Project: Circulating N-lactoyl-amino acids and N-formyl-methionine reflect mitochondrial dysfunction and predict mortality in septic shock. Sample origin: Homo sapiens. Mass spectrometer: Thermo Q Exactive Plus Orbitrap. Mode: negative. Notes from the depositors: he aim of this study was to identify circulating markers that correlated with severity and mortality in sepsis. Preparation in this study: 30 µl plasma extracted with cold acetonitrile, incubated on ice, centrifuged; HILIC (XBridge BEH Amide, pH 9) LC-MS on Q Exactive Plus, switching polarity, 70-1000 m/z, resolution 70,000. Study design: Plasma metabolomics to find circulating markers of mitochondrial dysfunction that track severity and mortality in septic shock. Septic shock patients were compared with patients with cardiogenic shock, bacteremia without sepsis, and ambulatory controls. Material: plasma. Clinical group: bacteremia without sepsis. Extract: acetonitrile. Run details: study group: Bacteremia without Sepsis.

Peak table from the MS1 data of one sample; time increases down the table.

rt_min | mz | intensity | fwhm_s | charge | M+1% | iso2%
1.45 | 583.256 | 9.5e5 | 4 | 1 | 35 | -
1.45 | 190.051 | 5.7e5 | 4 | - | - | -
1.45 | 269.212 | 5.1e5 | 8 | - | - | -
1.45 | 263.059 | 4.0e5 | 5 | - | - | -
1.45 | 126.017 | 3.1e5 | 13 | - | - | -
1.45 | 261.068 | 3.0e5 | 5 | - | - | -
1.45 | 239.997 | 2.8e5 | 5 | - | - | -
1.45 | 555.441 | 2.6e5 | 4 | - | - | -
1.45 | 218.997 | 2.2e5 | 8 | - | - | -
1.45 | 249.080 | 2.2e5 | 4 | - | - | -
1.45 | 146.976 | 2.1e5 | 5 | - | - | -
1.45 | 220.887 | 2.0e5 | 5 | - | - | -
1.45 | 158.068 | 2.0e5 | 5 | - | - | -
1.45 | 122.033 | 1.6e5 | 5 | - | - | -
1.45 | 146.025 | 1.6e5 | 7 | - | - | -
1.45 | 153.023 | 1.5e5 | 5 | - | - | -
1.45 | 225.060 | 1.3e5 | 5 | - | - | -
1.45 | 223.134 | 1.2e5 | 5 | - | - | -
1.45 | 211.098 | 1.1e5 | 5 | - | - | -
1.45 | 135.971 | 8.3e4 | 6 | - | - | -
1.47 | 195.139 | 1.1e6 | 6 | - | - | -
1.47 | 284.187 | 9.9e5 | 5 | 1 | 18 | -
1.47 | 185.155 | 8.3e5 | 5 | 1 | 11 | -
1.47 | 135.081 | 7.5e5 | 6 | - | - | -
1.47 | 417.193 | 6.8e5 | 6 | 1 | 28 | -
1.47 | 327.160 | 6.3e5 | 5 | 1 | 26 | -
1.47 | 293.212 | 5.6e5 | 5 | - | - | -
1.47 | 87.045 | 4.8e5 | 16 | - | - | -
1.47 | 283.155 | 3.9e5 | 5 | - | - | -
1.47 | 153.092 | 3.8e5 | 6 | - | - | -
1.47 | 892.607 | 3.0e5 | 5 | - | - | -
1.47 | 142.051 | 2.9e5 | 6 | - | - | -
1.47 | 313.119 | 2.8e5 | 6 | - | - | -
1.47 | 357.171 | 2.6e5 | 5 | - | - | -
1.47 | 185.028 | 2.1e5 | 6 | - | - | -
1.47 | 850.598 | 1.8e5 | 5 | 1 | 83 | -
1.47 | 142.020 | 1.5e5 | 5 | - | - | -
1.47 | 579.225 | 1.5e5 | 6 | - | - | -
1.47 | 79.957 | 1.5e5 | 6 | - | - | -
1.47 | 285.244 | 1.5e5 | 5 | - | - | -
1.47 | 158.056 | 1.3e5 | 5 | - | - | -
1.47 | 132.868 | 1.3e5 | 8 | - | - | -
1.47 | 83.050 | 1.2e5 | 5 | - | - | -
1.47 | 99.045 | 7.8e4 | 5 | - | - | -
1.49 | 271.228 | 1.1e6 | 8 | 1 | 19 | -
1.49 | 866.591 | 8.5e5 | 6 | 1 | 47 | -
1.49 | 864.576 | 7.2e5 | 5 | 1 | 56 | -
1.49 | 233.012 | 5.8e5 | 8 | - | - | -
1.49 | 178.992 | 5.6e5 | 7 | - | - | -
1.49 | 852.613 | 5.1e5 | 5 | 1 | 51 | 27
1.49 | 486.129 | 3.8e5 | 3 | - | - | -
1.49 | 535.130 | 3.7e5 | 5 | - | - | -
1.49 | 245.139 | 3.5e5 | 12 | - | - | -
1.49 | 243.196 | 3.3e5 | 6 | - | - | -
1.49 | 826.598 | 3.1e5 | 7 | - | - | -
1.49 | 267.197 | 2.8e5 | 9 | - | - | -
1.49 | 824.581 | 2.6e5 | 6 | - | - | -
1.49 | 222.992 | 2.4e5 | 8 | - | - | -
1.49 | 147.020 | 2.2e5 | 7 | - | - | -
1.49 | 358.087 | 2.2e5 | 6 | - | - | -
1.49 | 421.224 | 1.9e5 | 5 | - | - | -
1.49 | 418.142 | 1.9e5 | 5 | - | - | -
1.49 | 480.279 | 1.8e5 | 6 | - | - | -
1.49 | 356.226 | 1.8e5 | 3 | - | - | -
1.49 | 408.113 | 1.8e5 | 5 | - | - | -
1.49 | 287.223 | 1.7e5 | 8 | - | - | -
1.49 | 209.118 | 1.7e5 | 7 | - | - | -
1.49 | 123.902 | 1.4e5 | 6 | - | - | -
1.49 | 127.076 | 1.3e5 | 12 | - | - | -
1.49 | 155.082 | 1.1e5 | 10 | - | - | -
1.49 | 178.087 | 1.1e5 | 8 | - | - | -
1.49 | 476.248 | 1.1e5 | 5 | - | - | -
1.49 | 255.114 | 9.9e4 | 14 | - | - | -
1.49 | 103.004 | 8.5e4 | 7 | - | - | -
1.49 | 127.040 | 8.2e4 | 7 | - | - | -
1.49 | 283.228 | 7.8e4 | 6 | - | - | -
1.49 | 227.129 | 7.5e4 | 11 | - | - | -
1.49 | 282.208 | 6.7e4 | 6 | - | - | -
1.49 | 156.012 | 6.1e4 | 6 | - | - | -
1.49 | 112.040 | 4.8e4 | 9 | - | - | -
1.51 | 868.607 | 9.6e5 | 6 | 1 | 45 | 23
1.51 | 236.105 | 9.2e5 | 6 | - | - | -
1.51 | 193.123 | 7.0e5 | 6 | - | - | -
1.51 | 221.155 | 6.8e5 | 7 | 1 | 18 | -
1.51 | 240.075 | 6.2e5 | 11 | 2 | 27 | -
1.51 | 239.165 | 5.3e5 | 12 | 1 | 18 | -
1.51 | 415.142 | 5.1e5 | 7 | 1 | 13 | -
1.51 | 173.072 | 5.0e5 | 8 | 1 | 12 | -
1.51 | 457.153 | 4.1e5 | 5 | - | - | -
1.51 | 823.561 | 3.4e5 | 6 | - | - | -
1.51 | 309.171 | 3.3e5 | 6 | - | - | -
1.51 | 825.579 | 3.3e5 | 8 | - | - | -
1.51 | 838.560 | 3.0e5 | 5 | 1 | 48 | -
1.51 | 434.137 | 2.8e5 | 6 | - | - | -
1.51 | 772.529 | 2.4e5 | 5 | - | - | -
1.51 | 93.035 | 2.3e5 | 6 | - | - | -
1.51 | 220.147 | 2.2e5 | 6 | - | - | -
1.51 | 593.479 | 2.1e5 | 8 | 1 | 40 | -
1.51 | 473.363 | 1.8e5 | 8 | 1 | 44 | -
1.51 | 573.452 | 1.7e5 | 8 | - | - | -
